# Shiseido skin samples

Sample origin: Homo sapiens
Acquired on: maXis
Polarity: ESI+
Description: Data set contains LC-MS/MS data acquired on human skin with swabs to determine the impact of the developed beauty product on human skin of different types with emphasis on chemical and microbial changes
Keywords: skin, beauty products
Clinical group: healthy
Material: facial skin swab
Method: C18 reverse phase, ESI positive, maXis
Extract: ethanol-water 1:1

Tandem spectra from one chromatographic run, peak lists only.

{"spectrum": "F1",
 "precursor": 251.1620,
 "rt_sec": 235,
 "peakList": [[186.9247, 2], [198.9307, 4], [216.9394, 13], [232.9280, 7], [234.1548, 10], [234.9486, 22], [239.9426, 7], [251.1632, 100]]}

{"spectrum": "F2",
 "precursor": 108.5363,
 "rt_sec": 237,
 "peakList": [[89.9614, 52], [90.5262, 41], [98.5117, 100]]}

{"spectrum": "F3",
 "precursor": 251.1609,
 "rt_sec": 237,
 "peakList": [[115.9569, 9], [211.0862, 8], [227.1337, 12], [232.9798, 6], [233.1585, 6], [234.9535, 21], [251.1634, 100]]}

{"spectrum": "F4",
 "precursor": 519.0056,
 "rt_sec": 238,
 "peakList": [[89.0594, 24], [103.0741, 25], [174.0741, 31], [177.1063, 51], [238.9771, 28], [241.8885, 23], [299.1459, 28], [315.8832, 27], [342.9116, 27], [355.2058, 30], [359.1984, 24], [438.9919, 29], [496.0255, 38], [498.4952, 31], [498.5931, 28], [503.9287, 30], [504.3587, 30], [507.4962, 100], [507.9989, 43], [508.2644, 28], [515.4262, 26], [516.2905, 39]]}

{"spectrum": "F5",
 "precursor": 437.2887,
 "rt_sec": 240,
 "peakList": [[145.0237, 10], [177.1145, 8], [196.1357, 7], [233.0767, 7], [243.0275, 6], [248.8675, 11], [251.1547, 8], [257.1394, 7], [277.1742, 8], [322.8592, 8], [376.7953, 10], [381.9689, 7], [386.3994, 9], [388.0967, 7], [413.9191, 8], [415.1162, 13], [418.1186, 8], [419.2682, 6], [419.2855, 6], [428.0455, 6], [435.2706, 43], [437.2854, 100]]}

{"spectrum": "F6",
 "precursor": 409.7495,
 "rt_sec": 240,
 "peakList": [[87.0449, 38], [123.1161, 24], [147.0989, 100], [149.0979, 27], [160.0919, 26], [163.0261, 32], [174.0601, 31], [192.1321, 26], [196.0793, 24], [205.1400, 24], [239.1445, 29], [276.1357, 30], [297.8502, 24], [335.2222, 34], [350.8646, 26], [380.1971, 30], [388.8487, 25], [393.2094, 23], [395.1885, 25], [398.8739, 25], [407.7839, 33], [409.7537, 32]]}

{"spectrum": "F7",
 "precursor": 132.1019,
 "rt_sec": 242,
 "peakList": [[86.0998, 100], [113.9660, 57], [132.1046, 61]]}

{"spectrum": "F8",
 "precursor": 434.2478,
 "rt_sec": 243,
 "peakList": [[103.0754, 17], [151.0863, 24], [177.0562, 21], [201.0475, 28], [207.0710, 27], [207.1436, 24], [213.1035, 24], [235.0970, 23], [246.1294, 18], [289.0851, 23], [360.0580, 18], [367.9792, 33], [372.1260, 27], [376.8593, 18], [381.9908, 34], [403.2137, 17], [403.4120, 21], [405.2034, 21], [413.1680, 26], [417.2662, 24], [432.2915, 18], [434.2435, 100]]}

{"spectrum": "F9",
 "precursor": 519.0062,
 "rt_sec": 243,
 "peakList": [[111.0752, 25], [133.0819, 19], [177.1144, 18], [196.0870, 19], [233.0665, 42], [277.0955, 26], [323.1456, 21], [337.0487, 20], [404.9080, 26], [429.3161, 22], [438.3706, 18], [498.0773, 18], [500.2469, 23], [505.6749, 29], [505.8696, 30], [506.0721, 28], [506.2812, 28], [507.2764, 24], [507.4939, 100], [511.2779, 28], [511.4641, 53], [516.8491, 28]]}

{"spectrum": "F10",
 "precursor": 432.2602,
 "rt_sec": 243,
 "peakList": [[117.0908, 59], [147.1125, 70], [161.1152, 92], [175.1326, 78], [177.0548, 79], [191.1303, 88], [196.0876, 93], [215.8932, 80], [224.1248, 83], [245.1395, 86], [253.1733, 53], [269.9134, 68], [323.1246, 56], [350.8823, 69], [361.7649, 52], [385.2016, 55], [397.9917, 73], [398.8318, 91], [403.2106, 55], [415.0358, 55], [429.8611, 84], [430.2161, 100]]}

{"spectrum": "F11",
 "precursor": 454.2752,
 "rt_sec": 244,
 "peakList": [[117.0910, 90], [147.0989, 97], [147.1234, 80], [151.0903, 88], [157.9208, 79], [163.0917, 78], [177.1169, 76], [183.1408, 74], [191.1336, 70], [193.9419, 74], [206.0945, 65], [217.1205, 80], [231.1406, 70], [293.1893, 77], [301.8848, 66], [305.0937, 79], [330.0711, 69], [371.0268, 69], [432.8121, 64], [440.1302, 79], [451.2613, 100], [452.3222, 77]]}

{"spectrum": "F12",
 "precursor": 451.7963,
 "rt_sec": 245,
 "peakList": [[103.0754, 96], [133.0861, 31], [147.1056, 100], [147.1272, 33], [149.0458, 36], [207.0535, 40], [238.1055, 42], [259.9952, 30], [262.1042, 45], [293.1413, 38], [295.0999, 33], [297.1638, 41], [329.1664, 56], [337.0417, 40], [365.1637, 41], [397.8590, 30], [425.2225, 31], [427.3311, 42], [433.2641, 32], [439.1298, 37], [440.9192, 41], [447.2430, 42]]}

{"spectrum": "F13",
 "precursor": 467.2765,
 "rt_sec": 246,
 "peakList": [[89.0608, 38], [103.0765, 100], [117.0884, 18], [133.0839, 25], [147.1007, 55], [153.1019, 17], [171.0698, 18], [177.1110, 33], [209.9904, 19], [212.9211, 24], [246.1469, 17], [249.1175, 15], [251.1213, 26], [272.8819, 16], [327.0860, 20], [366.9218, 19], [419.0891, 16], [423.3001, 19], [428.8578, 34], [428.8927, 18], [431.0451, 20], [437.4615, 19]]}

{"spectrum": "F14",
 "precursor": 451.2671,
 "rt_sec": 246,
 "peakList": [[87.0435, 19], [89.0589, 21], [117.0773, 20], [117.0899, 22], [161.1205, 20], [178.0562, 19], [189.0449, 22], [225.0775, 21], [283.9041, 22], [335.1821, 29], [343.8567, 24], [353.1829, 28], [375.2149, 23], [377.2086, 31], [392.2179, 24], [393.2233, 22], [407.1938, 20], [424.2083, 24], [438.2444, 20], [448.4148, 21], [449.2572, 29], [451.2667, 100]]}

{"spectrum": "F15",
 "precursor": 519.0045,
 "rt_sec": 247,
 "peakList": [[89.0599, 100], [100.0462, 37], [149.0939, 32], [167.0782, 50], [177.1139, 65], [180.0784, 30], [214.0429, 37], [276.1938, 32], [357.0555, 37], [394.3177, 32], [406.9778, 43], [413.7328, 36], [419.8480, 41], [424.9785, 33], [430.1558, 40], [439.2560, 30], [459.2711, 32], [486.2983, 31], [498.4996, 53], [507.4975, 91], [513.2377, 39], [515.3049, 34]]}

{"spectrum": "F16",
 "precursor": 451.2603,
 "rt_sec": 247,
 "peakList": [[89.0607, 37], [101.0581, 18], [131.0738, 20], [133.0865, 43], [147.1002, 28], [161.1188, 17], [177.1096, 20], [225.9949, 21], [292.1611, 18], [300.8113, 20], [308.0493, 18], [309.1632, 39], [310.1689, 47], [356.9175, 19], [383.2158, 23], [393.2238, 22], [403.1796, 18], [403.3947, 19], [433.8273, 20], [449.2409, 48], [449.2640, 41], [451.2668, 100]]}

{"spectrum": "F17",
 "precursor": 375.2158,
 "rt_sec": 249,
 "peakList": [[103.0779, 52], [165.1141, 18], [212.9041, 18], [223.1694, 21], [252.0205, 19], [261.2856, 25], [285.8671, 15], [288.0951, 18], [295.0513, 17], [300.0928, 13], [303.1669, 25], [317.1351, 22], [327.1200, 21], [345.2298, 27], [346.9884, 36], [349.2001, 19], [355.8976, 16], [356.9673, 22], [359.1412, 34], [367.1221, 25], [373.1911, 16], [375.2202, 100]]}

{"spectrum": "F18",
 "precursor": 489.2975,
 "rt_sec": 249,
 "peakList": [[95.0695, 26], [103.0760, 100], [118.0932, 28], [133.0872, 27], [138.0325, 31], [141.1127, 25], [174.0748, 22], [177.1084, 41], [190.0416, 26], [205.1440, 25], [219.0802, 26], [236.0607, 22], [271.1186, 30], [329.1948, 31], [334.2029, 24], [375.2255, 22], [394.0037, 23], [399.1212, 23], [411.8412, 23], [429.2201, 23], [431.0601, 22], [476.2617, 24]]}

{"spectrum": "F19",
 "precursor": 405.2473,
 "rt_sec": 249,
 "peakList": [[137.0605, 31], [153.0943, 30], [207.0968, 29], [217.1470, 55], [218.1436, 31], [221.0895, 26], [221.9674, 45], [245.0675, 35], [245.1351, 56], [263.1665, 46], [277.1429, 28], [285.8999, 30], [288.0602, 26], [307.8570, 37], [311.9103, 35], [335.1365, 33], [342.3611, 28], [366.9520, 30], [370.8843, 45], [388.9023, 100], [395.1515, 33], [397.9289, 33]]}

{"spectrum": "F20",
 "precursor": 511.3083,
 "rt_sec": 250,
 "peakList": [[85.0667, 28], [103.0744, 100], [147.0990, 61], [149.1035, 33], [165.1114, 39], [175.0957, 28], [177.1124, 39], [207.0533, 40], [207.1364, 32], [233.0677, 26], [285.1426, 25], [321.1302, 28], [333.1846, 26], [347.1612, 27], [363.1869, 28], [378.1233, 31], [421.7029, 33], [455.3287, 27], [482.2702, 26], [490.1584, 34], [506.2561, 29], [507.4995, 45]]}

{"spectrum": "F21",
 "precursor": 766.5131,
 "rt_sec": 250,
 "peakList": [[103.0786, 12], [117.0929, 6], [133.0821, 7], [149.0644, 8], [259.0381, 6], [283.1089, 6], [325.1733, 6], [325.2148, 7], [341.1426, 7], [410.0758, 6], [415.1502, 6], [419.8258, 6], [440.3710, 9], [454.0511, 6], [498.6611, 6], [518.7990, 6], [569.8091, 6], [600.7119, 6], [604.7726, 10], [640.9085, 6], [709.6412, 6], [766.5202, 100]]}

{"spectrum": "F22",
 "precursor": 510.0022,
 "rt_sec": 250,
 "peakList": [[97.0635, 33], [109.0684, 39], [133.0880, 100], [161.0736, 33], [207.0521, 37], [247.9330, 33], [266.1821, 43], [277.0947, 36], [346.8952, 35], [351.1519, 39], [391.1807, 60], [408.8116, 38], [454.9431, 48], [463.0035, 39], [498.4954, 91], [499.5988, 53], [507.2533, 37], [507.3114, 38], [507.4816, 82], [507.5121, 40], [507.9912, 38], [510.0028, 33]]}

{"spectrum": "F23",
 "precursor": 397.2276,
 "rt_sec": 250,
 "peakList": [[83.0486, 15], [89.0585, 8], [103.0745, 21], [117.0919, 10], [131.0692, 12], [147.1027, 16], [158.0969, 16], [177.1576, 8], [190.1653, 14], [243.1395, 8], [268.1734, 8], [272.8920, 8], [290.1545, 9], [316.8087, 13], [319.9345, 14], [339.3929, 11], [346.9316, 9], [357.0705, 14], [394.1303, 13], [394.7232, 11], [395.2375, 11], [397.2290, 100]]}

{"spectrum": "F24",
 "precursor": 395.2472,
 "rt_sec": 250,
 "peakList": [[89.0602, 43], [103.0740, 100], [131.1072, 34], [133.0878, 100], [147.0990, 34], [165.0999, 47], [177.1135, 41], [197.0488, 34], [221.0768, 49], [239.1464, 41], [241.1996, 34], [253.1781, 40], [267.9930, 37], [268.1652, 57], [278.1111, 48], [338.8949, 54], [339.9115, 34], [350.8615, 32], [351.1331, 43], [353.1435, 41], [375.8752, 46], [395.2517, 65]]}

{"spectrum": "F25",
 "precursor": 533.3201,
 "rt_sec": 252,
 "peakList": [[103.0733, 100], [104.0782, 25], [127.0762, 40], [133.0881, 48], [161.1148, 70], [177.1117, 60], [191.1357, 37], [215.1226, 48], [246.1387, 26], [370.8486, 26], [372.7035, 29], [396.8460, 27], [407.2172, 31], [419.8389, 40], [454.4469, 35], [473.7856, 30], [507.5027, 45], [507.9956, 30], [516.5961, 31], [517.3020, 39], [530.1306, 27], [530.3067, 28]]}

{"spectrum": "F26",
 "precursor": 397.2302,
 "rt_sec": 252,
 "peakList": [[87.0455, 38], [99.0449, 34], [103.0754, 31], [117.0888, 31], [147.1028, 33], [163.0254, 28], [189.1299, 27], [191.0376, 26], [210.1429, 37], [234.0158, 23], [240.0991, 35], [246.1318, 30], [305.9098, 22], [337.1363, 24], [339.1797, 23], [341.2264, 27], [352.0256, 29], [381.3451, 26], [383.8593, 34], [389.8572, 26], [395.2523, 29], [397.2263, 100]]}

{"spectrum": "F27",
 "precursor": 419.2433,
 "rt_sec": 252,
 "peakList": [[103.0764, 28], [103.1109, 13], [117.0915, 28], [133.0884, 14], [137.0570, 11], [152.0412, 11], [155.0879, 12], [161.1165, 13], [177.0442, 14], [180.0980, 12], [195.1232, 12], [208.0528, 11], [217.9146, 16], [243.1312, 12], [246.1480, 25], [253.1550, 19], [265.0485, 12], [267.8430, 14], [334.8361, 13], [365.1314, 15], [389.4402, 15], [419.2466, 100]]}

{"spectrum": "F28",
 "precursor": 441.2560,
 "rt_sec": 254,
 "peakList": [[85.0657, 5], [103.0754, 25], [117.0906, 23], [122.0591, 7], [131.1077, 6], [133.0851, 8], [147.1012, 12], [151.0828, 6], [161.1175, 7], [165.0977, 6], [180.0906, 5], [182.1010, 5], [187.1275, 5], [215.1256, 5], [224.1299, 5], [249.1500, 5], [254.1680, 6], [295.1435, 5], [356.7362, 6], [438.7785, 7], [439.2457, 5], [441.2574, 100]]}

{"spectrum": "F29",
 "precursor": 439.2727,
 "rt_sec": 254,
 "peakList": [[89.0600, 25], [103.0749, 100], [117.0904, 52], [133.0819, 29], [147.1017, 15], [148.1045, 16], [151.0829, 12], [161.1184, 14], [165.1115, 12], [175.1045, 13], [177.1141, 26], [191.1285, 35], [195.1130, 17], [239.1396, 12], [253.1624, 15], [280.1921, 11], [291.1108, 11], [297.1889, 24], [380.7278, 12], [394.7514, 12], [428.9799, 11], [437.2950, 15]]}

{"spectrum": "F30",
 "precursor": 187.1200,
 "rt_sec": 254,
 "peakList": [[187.1200, 100]]}
